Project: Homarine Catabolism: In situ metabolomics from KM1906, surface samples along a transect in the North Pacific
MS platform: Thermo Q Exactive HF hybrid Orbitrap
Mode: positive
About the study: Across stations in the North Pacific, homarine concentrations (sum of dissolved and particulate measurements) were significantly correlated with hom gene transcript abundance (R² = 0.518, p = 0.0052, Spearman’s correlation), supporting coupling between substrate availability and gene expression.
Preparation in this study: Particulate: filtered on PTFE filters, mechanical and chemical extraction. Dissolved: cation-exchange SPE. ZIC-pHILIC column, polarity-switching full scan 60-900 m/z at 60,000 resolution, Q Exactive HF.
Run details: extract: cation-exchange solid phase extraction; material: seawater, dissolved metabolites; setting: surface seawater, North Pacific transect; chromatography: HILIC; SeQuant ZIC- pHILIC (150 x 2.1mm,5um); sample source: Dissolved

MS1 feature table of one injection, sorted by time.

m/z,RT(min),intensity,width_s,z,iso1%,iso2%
355.369,2.13,1.7e4,7,-,-,-
240.181,2.14,8.0e4,6,-,-,-
781.283,2.14,7.1e4,5,-,-,-
235.075,2.14,6.8e4,5,-,-,-
218.048,2.14,6.4e4,4,-,-,-
264.066,2.14,5.5e4,12,-,-,-
177.112,2.14,3.2e4,6,-,-,-
278.196,2.14,2.7e4,7,-,-,-
304.176,2.14,2.2e4,42,-,-,-
344.207,2.14,2.0e4,7,-,-,-
137.057,2.14,1.5e4,6,-,-,-
160.076,2.16,6.9e4,14,-,-,-
189.114,2.16,6.0e4,35,-,-,-
264.115,2.16,4.5e4,4,-,-,-
312.229,2.16,4.2e4,14,-,-,-
457.072,2.16,4.2e4,6,-,-,-
564.242,2.16,4.1e4,5,-,-,-
262.144,2.16,3.4e4,12,-,-,-
340.259,2.16,3.3e4,6,-,-,-
445.001,2.16,3.1e4,6,-,-,-
246.080,2.16,2.8e4,5,-,-,-
273.254,2.16,2.5e4,14,-,-,-
134.060,2.16,2.4e4,8,-,-,-
198.128,2.16,2.2e4,10,-,-,-
191.082,2.16,2.0e4,7,-,-,-
170.154,2.16,1.9e4,4,-,-,-
513.134,2.17,7.7e4,8,-,-,-
275.233,2.17,7.4e4,5,-,-,-
181.076,2.17,7.1e4,10,-,-,-
113.079,2.17,6.3e4,5,-,-,-
142.086,2.17,4.6e4,21,-,-,-
195.066,2.17,4.2e4,5,-,-,-
136.100,2.17,4.2e4,5,-,-,-
122.060,2.17,3.2e4,30,-,-,-
150.027,2.17,2.9e4,23,-,-,-
249.066,2.17,2.6e4,4,-,-,-
113.060,2.17,2.2e4,28,-,-,-
332.186,2.17,2.0e4,7,-,-,-
136.112,2.17,1.8e4,14,-,-,-
490.059,2.19,7.3e4,8,-,-,-
245.223,2.19,4.3e4,8,-,-,-
165.102,2.19,3.8e4,17,-,-,-
237.973,2.19,3.2e4,5,-,-,-
255.080,2.19,3.0e4,5,-,-,-
112.087,2.19,2.6e4,19,-,-,-
134.097,2.19,2.1e4,10,-,-,-
181.026,2.20,3.5e4,5,-,-,-
163.087,2.22,3.9e4,11,-,-,-
157.097,2.22,2.4e4,20,-,-,-
188.128,2.23,8.0e4,14,-,-,-
155.107,2.23,7.9e4,6,-,-,-
183.102,2.23,6.8e4,8,-,-,-
246.170,2.23,6.4e4,8,-,-,-
234.170,2.23,5.6e4,7,-,-,-
116.017,2.23,5.1e4,4,-,-,-
167.082,2.23,5.0e4,6,-,-,-
99.045,2.23,3.1e4,5,-,-,-
124.112,2.23,3.0e4,42,-,-,-
262.202,2.23,2.9e4,4,-,-,-
243.134,2.23,2.7e4,8,-,-,-
137.096,2.23,2.6e4,17,-,-,-
84.058,2.23,2.4e4,14,-,-,-
195.113,2.25,7.8e4,11,-,-,-
133.086,2.25,7.7e4,5,-,-,-
139.087,2.25,7.4e4,5,-,-,-
222.113,2.25,7.2e4,15,-,-,-
251.082,2.25,7.2e4,5,-,-,-
196.097,2.25,7.1e4,6,-,-,-
262.165,2.25,6.9e4,4,-,-,-
249.124,2.25,6.8e4,4,-,-,-
264.181,2.25,6.6e4,5,-,-,-
210.113,2.25,6.5e4,6,-,-,-
137.071,2.25,6.4e4,7,-,-,-
421.093,2.25,6.4e4,5,-,-,-
224.128,2.25,6.3e4,4,-,-,-
225.135,2.25,6.2e4,4,-,-,-
248.186,2.25,6.0e4,5,-,-,-
244.155,2.25,5.9e4,5,-,-,-
172.097,2.25,5.8e4,16,-,-,-
123.056,2.25,5.8e4,5,-,-,-
216.123,2.25,5.7e4,6,-,-,-
123.081,2.25,5.7e4,6,-,-,-
211.108,2.25,5.6e4,8,-,-,-
192.102,2.25,5.6e4,5,-,-,-
213.124,2.25,5.6e4,5,-,-,-
111.081,2.25,5.5e4,9,-,-,-
161.071,2.25,5.3e4,9,-,-,-
254.046,2.25,5.1e4,6,-,-,-
209.129,2.25,4.9e4,4,-,-,-
199.133,2.25,4.9e4,6,-,-,-
258.170,2.25,4.7e4,4,-,-,-
193.097,2.25,4.6e4,11,-,-,-
127.087,2.25,4.5e4,50,-,-,-
182.118,2.25,4.5e4,30,-,-,-
199.097,2.25,4.5e4,7,-,-,-
169.097,2.25,4.4e4,11,-,-,-
198.113,2.25,4.4e4,14,-,-,-
183.113,2.25,4.3e4,16,-,-,-
182.081,2.25,4.2e4,5,-,-,-
242.139,2.25,4.2e4,8,-,-,-
